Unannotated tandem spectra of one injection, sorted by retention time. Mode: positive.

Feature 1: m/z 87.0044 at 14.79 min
mz[80.015]=42, mz[87.005]=100

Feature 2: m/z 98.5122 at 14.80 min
mz[77.998]=4, mz[86.007]=5, mz[87.005]=100, mz[90.948]=6, mz[95.013]=6, mz[96.010]=91, mz[97.010]=6

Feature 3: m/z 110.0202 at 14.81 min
mz[77.999]=9, mz[86.007]=7, mz[87.004]=100, mz[95.012]=5, mz[96.009]=78, mz[98.014]=11, mz[99.013]=28, mz[99.947]=3, mz[105.014]=9, mz[108.019]=5, mz[110.021]=7

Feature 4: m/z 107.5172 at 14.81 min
mz[77.003]=29, mz[79.941]=12, mz[86.007]=100, mz[87.006]=15, mz[89.947]=10, mz[95.013]=99, mz[96.010]=34, mz[97.007]=15, mz[97.954]=21, mz[98.015]=34

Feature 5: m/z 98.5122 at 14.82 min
mz[77.999]=4, mz[86.007]=6, mz[87.004]=100, mz[90.948]=6, mz[95.012]=5, mz[96.010]=98

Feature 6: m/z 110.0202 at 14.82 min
mz[77.999]=6, mz[86.006]=6, mz[87.004]=100, mz[96.010]=74, mz[98.014]=8, mz[99.013]=28, mz[105.015]=8, mz[110.020]=8

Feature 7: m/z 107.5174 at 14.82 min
mz[77.999]=13, mz[78.090]=5, mz[82.098]=18, mz[86.006]=100, mz[87.004]=45, mz[88.952]=21, mz[95.012]=80, mz[96.009]=9, mz[97.006]=8, mz[98.949]=6, mz[104.018]=25, mz[105.014]=12

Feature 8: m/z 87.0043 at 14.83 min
mz[77.000]=19, mz[87.004]=100

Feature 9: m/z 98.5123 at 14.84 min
mz[77.999]=7, mz[86.007]=7, mz[87.004]=100, mz[90.948]=8, mz[95.012]=7, mz[96.009]=98, mz[97.011]=6

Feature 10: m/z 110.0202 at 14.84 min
mz[77.999]=7, mz[86.007]=3, mz[87.004]=100, mz[95.012]=5, mz[96.010]=79, mz[98.015]=9, mz[99.013]=25, mz[105.015]=10, mz[108.018]=4, mz[110.021]=8

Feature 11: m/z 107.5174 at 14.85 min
mz[86.007]=100, mz[87.005]=18, mz[93.021]=8, mz[95.012]=39, mz[96.008]=21, mz[97.953]=6, mz[104.019]=11

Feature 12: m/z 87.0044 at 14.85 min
mz[85.008]=9, mz[87.006]=100

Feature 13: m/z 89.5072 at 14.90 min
mz[77.999]=8, mz[86.005]=5, mz[87.004]=100

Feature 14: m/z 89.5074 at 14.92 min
mz[77.999]=7, mz[86.006]=6, mz[87.004]=100

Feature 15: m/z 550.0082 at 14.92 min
mz[113.964]=3, mz[115.960]=17, mz[133.971]=18, mz[151.978]=6, mz[247.931]=5, mz[250.912]=5, mz[321.924]=3, mz[525.998]=5, mz[526.490]=4, mz[526.992]=100, mz[527.498]=21, mz[527.990]=6, mz[538.499]=23, mz[539.009]=7, mz[539.499]=3

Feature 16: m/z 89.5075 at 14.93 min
mz[77.999]=8, mz[87.004]=100

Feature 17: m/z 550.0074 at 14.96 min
mz[115.959]=6, mz[133.973]=5, mz[309.814]=6, mz[336.796]=5, mz[398.200]=6, mz[402.174]=7, mz[454.942]=5, mz[472.738]=6, mz[482.200]=9, mz[497.423]=6, mz[514.733]=9, mz[525.986]=11, mz[526.480]=9, mz[526.994]=100, mz[527.494]=20, mz[528.000]=8, mz[528.795]=5, mz[538.438]=8, mz[538.499]=55, mz[539.000]=15, mz[548.504]=6, mz[550.008]=10

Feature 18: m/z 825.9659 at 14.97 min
mz[167.016]=8, mz[208.886]=10, mz[261.911]=8, mz[281.954]=9, mz[282.883]=16, mz[305.898]=8, mz[310.825]=8, mz[337.896]=27, mz[359.908]=8, mz[424.737]=8, mz[465.969]=11, mz[469.914]=22, mz[539.920]=9, mz[581.939]=14, mz[582.928]=13, mz[583.925]=11, mz[693.933]=9, mz[695.944]=12, mz[726.076]=8, mz[737.743]=8, mz[822.028]=9, mz[825.966]=100

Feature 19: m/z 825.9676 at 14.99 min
mz[248.919]=9, mz[270.946]=10, mz[272.935]=26, mz[274.780]=10, mz[356.889]=12, mz[357.898]=12, mz[419.928]=10, mz[467.906]=15, mz[489.935]=10, mz[568.941]=13, mz[581.930]=18, mz[582.928]=14, mz[583.929]=15, mz[693.953]=36, mz[695.940]=28, mz[711.971]=15, mz[737.558]=10, mz[768.667]=10, mz[772.038]=13, mz[822.079]=12, mz[823.026]=15, mz[825.961]=100

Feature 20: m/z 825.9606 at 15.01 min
mz[238.893]=10, mz[238.921]=10, mz[254.897]=8, mz[272.933]=9, mz[319.936]=11, mz[339.944]=12, mz[355.914]=9, mz[357.847]=11, mz[468.032]=9, mz[469.921]=19, mz[499.153]=11, mz[581.906]=8, mz[581.939]=12, mz[583.934]=13, mz[658.671]=8, mz[685.455]=9, mz[693.953]=16, mz[695.941]=12, mz[770.516]=9, mz[822.006]=16, mz[822.043]=16, mz[825.973]=100

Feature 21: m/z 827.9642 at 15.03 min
mz[175.982]=11, mz[245.873]=13, mz[247.002]=11, mz[247.939]=14, mz[263.898]=23, mz[266.880]=15, mz[292.936]=11, mz[337.901]=24, mz[355.901]=14, mz[359.916]=14, mz[469.921]=26, mz[481.677]=14, mz[583.933]=29, mz[647.603]=11, mz[685.598]=11, mz[692.495]=14, mz[693.945]=20, mz[695.929]=12, mz[712.949]=12, mz[825.498]=12, mz[825.961]=100, mz[827.967]=61

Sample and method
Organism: Citrus sinensis
Acquired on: maXis 4G
Preparation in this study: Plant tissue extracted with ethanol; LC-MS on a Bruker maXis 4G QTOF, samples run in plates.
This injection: hlb disease rating: 4; material: Leaf; strain: Ruby Red; health: Sick; genotype: rootstock: 897 (Cleo x Flying Dragon Trifoliate)
Data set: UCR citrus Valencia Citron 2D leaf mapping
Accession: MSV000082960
